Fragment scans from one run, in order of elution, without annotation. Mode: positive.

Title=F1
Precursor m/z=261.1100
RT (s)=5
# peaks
261.1126   1000, 235.0422   43, 232.0794   51, 229.9568   31, 215.1072   35, 202.0095   37,
195.9676   62, 178.8053   35, 147.9746   56, 145.0208   39, 139.0719   33, 139.0496   41

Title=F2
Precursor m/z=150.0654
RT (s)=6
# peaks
150.0624   1000, 125.9975   311, 106.0357   236, 105.9601   283, 105.0339   330

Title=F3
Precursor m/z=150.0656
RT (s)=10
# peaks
150.0616   802, 105.0310   1000

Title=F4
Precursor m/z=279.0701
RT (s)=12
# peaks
279.0719   938, 274.9092   148, 271.9352   112, 270.0951   112, 269.0889   161, 267.0724   109,
265.9628   92, 258.9339   99, 257.9836   211, 256.8954   99, 252.9756   270, 252.0840   89,
251.0749   188, 241.0277   99, 239.0784   99, 234.9608   1000, 230.9113   306, 225.0562   191,
218.9828   128, 216.9508   562, 214.9115   118, 212.9070   237, 206.0946   105, 199.0457   161,
198.9370   135, 196.9229   135, 181.0329   109, 139.0209   89

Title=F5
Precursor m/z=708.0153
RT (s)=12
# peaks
708.0161   1000, 705.9786   817, 703.8094   133, 690.4251   115, 689.9815   142, 645.0109   189,
644.0098   174, 642.8783   142, 602.0207   351, 590.8462   112, 582.0149   130, 580.8909   118,
572.8339   136, 542.8912   207, 477.9898   109, 476.8584   248, 462.8866   207, 450.9403   112,
445.9164   153, 444.1086   109, 393.9800   112, 364.9231   363, 328.9020   106, 296.9953   112,
250.9386   112, 234.9608   130, 232.9260   118, 214.9178   251

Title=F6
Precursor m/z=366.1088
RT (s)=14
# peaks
366.1089   519, 204.0535   64, 203.0515   1000, 185.0403   413

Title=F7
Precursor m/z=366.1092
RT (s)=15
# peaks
366.1089   587, 204.0533   48, 203.0522   1000, 186.0436   34, 185.0405   428

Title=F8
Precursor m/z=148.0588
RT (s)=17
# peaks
148.0577   1000, 134.0271   45, 131.0533   37, 131.0306   47, 130.9992   32, 130.0988   50,
130.0473   677, 119.0196   35, 118.0345   52, 112.0322   76, 111.0448   34, 106.0472   35,
105.0563   55, 105.0258   55, 102.0513   597, 100.0679   40, 88.0478   45, 87.0401   72,
86.0562   42, 85.0239   57, 84.0401   531, 83.0433   54

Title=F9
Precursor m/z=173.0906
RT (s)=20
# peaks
173.0889   1000, 162.0419   42, 155.0334   107, 154.0210   128, 151.0164   57, 146.9592   49,
144.9792   42, 143.9941   62, 139.0060   86, 130.0487   128, 128.1057   57, 128.0785   68,
127.0830   57, 126.0298   47, 124.9880   44, 122.9953   73, 116.0671   734, 115.0218   60,
113.0588   91, 94.0632   73, 84.0431   70

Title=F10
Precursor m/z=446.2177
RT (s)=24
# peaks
149.0583   67, 133.1032   136, 132.0993   1000, 86.0916   180

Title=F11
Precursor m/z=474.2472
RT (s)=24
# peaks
390.1180   37, 365.1356   31, 337.1055   83, 314.1217   33, 314.0810   41, 311.9416   31,
311.1200   33, 295.2001   34, 287.0340   39, 283.0198   36, 281.0800   32, 270.1029   31,
268.1204   42, 247.0204   31, 233.0658   41, 227.0553   60, 223.1254   39, 222.9524   50,
214.0322   32, 212.0899   38, 199.0810   31, 175.1108   34, 164.0759   57, 163.0747   198,
132.0991   1000, 129.0543   32, 86.0919   104, 86.0764   33

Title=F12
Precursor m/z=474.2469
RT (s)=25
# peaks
366.1381   39, 365.1363   64, 349.0574   48, 343.1515   52, 338.1137   43, 337.0994   64,
315.9671   71, 307.0395   39, 300.9980   43, 283.0157   45, 265.1002   52, 264.0919   61,
261.1089   120, 260.0050   43, 243.0145   39, 229.0024   41, 212.0479   59, 166.0837   43,
164.0770   80, 163.8772   36, 163.0726   195, 148.0443   39, 136.0776   38, 134.1037   41,
133.1051   79, 132.0995   1000, 132.0623   50, 86.0933   168

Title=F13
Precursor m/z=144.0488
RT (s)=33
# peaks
141.0461   528, 127.0346   1000, 122.0192   400, 113.0192   300, 101.0175   300, 99.0411   785,
98.0551   371, 85.0248   400, 84.0312   329

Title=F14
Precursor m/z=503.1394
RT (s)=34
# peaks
503.1378   1000, 397.0913   46, 391.0471   53, 390.4639   58, 341.0860   292, 339.1154   56,
331.0581   51, 329.0794   46, 325.1035   79, 325.0408   46, 316.9844   42, 314.0552   53,
312.0088   67, 306.0717   70, 295.9520   60, 295.0719   42, 293.0401   42, 291.0404   40,
288.9860   42, 287.0347   40, 282.9947   40, 275.0447   42, 271.0177   47, 261.0941   39,
233.1020   40, 229.0337   47, 189.0649   39, 185.0496   42

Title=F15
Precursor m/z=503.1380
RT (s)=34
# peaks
503.1355   1000, 418.9917   28, 406.0692   36, 406.0094   29, 405.0713   31, 399.0531   28,
375.1005   29, 355.8882   34, 348.9350   33, 344.9952   33, 342.0833   39, 341.0834   225,
340.0624   40, 338.0886   35, 332.3366   34, 299.9099   28, 286.0898   59, 266.1392   27,
261.0797   37, 257.0326   29, 228.0108   27, 227.0859   31, 210.9740   27, 173.0432   33,
159.0682   28, 149.0574   28, 134.0438   43, 109.0633   28

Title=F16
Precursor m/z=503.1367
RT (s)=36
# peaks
503.1363   1000, 499.0647   53, 408.4120   67, 406.0958   78, 389.3605   61, 388.0060   43,
380.0611   70, 365.1313   45, 346.0018   96, 343.1306   51, 342.0909   241, 341.0909   270,
341.0276   56, 340.0813   131, 337.1048   88, 336.0263   56, 321.0856   78, 311.0629   51,
292.9117   75, 283.1451   53, 266.9802   43, 257.0195   45, 256.0897   48, 198.9586   70,
192.0316   53, 116.9582   45, 85.0242   70, 85.0145   64

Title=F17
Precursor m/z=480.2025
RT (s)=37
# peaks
477.1573   44, 469.0363   42, 423.0388   42, 419.1939   46, 386.0571   40, 371.0849   44,
368.8987   59, 348.9114   40, 346.0836   78, 337.1086   120, 314.0039   42, 303.0908   46,
293.0443   48, 293.0214   42, 279.1097   40, 278.8658   40, 276.9451   44, 271.1148   44,
244.0099   48, 240.9426   54, 238.8867   46, 235.1263   55, 205.0491   44, 175.9805   61,
167.0897   113, 166.0837   1000, 145.0476   44, 120.0765   151

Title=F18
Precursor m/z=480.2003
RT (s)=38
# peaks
436.8146   38, 420.9998   45, 407.0269   43, 389.0998   45, 368.9196   49, 363.0321   45,
362.9835   56, 346.1734   45, 339.9522   53, 337.1056   143, 337.0746   39, 334.7218   38,
319.1023   49, 300.1111   43, 267.1617   41, 261.1049   88, 245.0157   36, 233.0975   38,
229.1151   39, 219.0124   45, 199.0614   60, 179.1323   49, 167.0896   102, 166.0847   1000,
157.0475   36, 149.0606   41, 120.0797   334, 83.0094   47

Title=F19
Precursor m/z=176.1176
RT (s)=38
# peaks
176.1172   1000, 160.0708   61, 159.0782   110, 157.0834   55, 141.0925   83, 140.0798   50,
139.0718   118, 132.0730   58, 130.9964   61, 123.0367   63, 120.0795   55, 115.0736   149,
115.0345   66, 113.0623   83, 111.0775   72, 95.0566   130

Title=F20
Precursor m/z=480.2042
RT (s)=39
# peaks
357.0942   42, 352.0592   44, 338.0945   39, 337.1087   130, 335.0086   32, 325.1805   35,
325.0517   46, 317.0295   43, 316.9827   34, 253.1073   52, 193.0080   36, 168.0935   32,
167.0917   98, 167.0608   67, 166.0860   1000, 158.9711   31, 157.0455   32, 149.0609   57,
135.0660   34, 131.0462   40, 120.0788   108

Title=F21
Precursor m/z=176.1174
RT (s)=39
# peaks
176.1171   1000, 157.0795   69, 139.0750   62, 132.0763   45, 131.9969   45, 115.0686   43,
114.9706   55, 95.0492   112, 94.0494   43

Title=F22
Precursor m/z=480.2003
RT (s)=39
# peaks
407.0545   47, 387.1137   42, 379.0929   40, 361.0494   38, 351.0873   37, 341.9767   45,
338.1058   53, 338.0308   38, 337.1062   133, 321.9304   35, 321.0886   38, 318.1237   37,
301.9394   55, 299.0434   42, 282.9827   37, 271.1098   35, 267.1595   48, 261.0319   60,
242.9408   33, 233.0813   100, 167.0862   159, 166.0848   1000, 164.9230   37, 163.0709   47,
150.0624   37, 149.0548   33, 121.0822   61, 120.0809   184

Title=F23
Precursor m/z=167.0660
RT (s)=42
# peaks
167.0661   203, 149.0574   40, 121.0810   111, 120.0778   1000

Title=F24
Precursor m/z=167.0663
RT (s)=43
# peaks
167.0650   292, 146.0396   41, 145.0577   49, 141.0536   36, 138.0516   33, 132.0513   43,
121.0806   161, 120.0787   1000, 115.9972   32, 79.0492   45

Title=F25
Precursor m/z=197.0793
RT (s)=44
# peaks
197.0787   1000, 189.0391   94, 186.0554   61, 186.0207   53, 181.0744   69, 179.0725   83,
178.0851   58, 178.0500   64, 176.0122   53, 174.9886   117, 173.0303   92, 168.9646   81,
163.0582   44, 154.9436   53, 153.0938   64, 153.0636   56, 152.0760   64, 151.0455   131,
137.0249   81, 136.0741   69, 134.0689   72, 98.9737   69

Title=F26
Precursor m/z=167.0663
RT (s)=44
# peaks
167.0695   1000, 163.0260   76, 162.0071   85, 155.0621   49, 150.0726   45, 149.0948   36,
144.0244   100, 141.0545   51, 132.9564   59, 131.9703   55, 125.9839   51, 122.0592   34,
121.0817   144, 120.0766   730, 111.9685   42, 105.0272   40, 103.0500   53, 84.9541   96

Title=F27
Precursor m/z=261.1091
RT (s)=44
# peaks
261.1100   1000, 259.1013   50, 245.0704   50, 243.1314   94, 242.1452   57, 242.1003   57,
240.0885   66, 231.9662   123, 225.0231   91, 220.2425   82, 210.1160   57, 204.0496   85,
189.0931   66, 179.0210   91, 159.0779   57, 153.0904   82, 127.0264   72, 125.0969   66,
125.0153   53

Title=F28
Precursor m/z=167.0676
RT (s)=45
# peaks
167.0674   1000, 163.0219   43, 162.0026   67, 133.0105   48, 131.0465   52, 125.9836   38,
125.9660   45, 121.0632   52, 120.0776   166, 105.0288   109, 84.9575   50

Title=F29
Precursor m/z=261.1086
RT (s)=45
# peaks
261.1093   1000, 225.0465   68, 219.9992   51, 217.9796   71, 216.9724   65, 214.1113   51,
213.0997   51, 200.0703   48, 199.0943   45, 197.1314   48, 189.0292   48, 178.9615   45,
175.0084   79, 172.9431   90, 170.9980   79, 154.0934   96, 132.0877   56, 114.0521   85,
101.0564   76

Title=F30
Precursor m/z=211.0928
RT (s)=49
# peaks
211.0962   270, 192.0652   34, 181.9405   57, 181.0903   34, 167.0662   162, 167.0165   40,
153.0533   40, 152.9944   59, 150.0620   57, 149.0582   1000, 148.9969   46, 139.0370   42,
105.0293   342

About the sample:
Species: Homo sapiens
Instrument: maXis
Sample: material: skin; clinical group: healthy
Study: DrugMetabolism
Tags: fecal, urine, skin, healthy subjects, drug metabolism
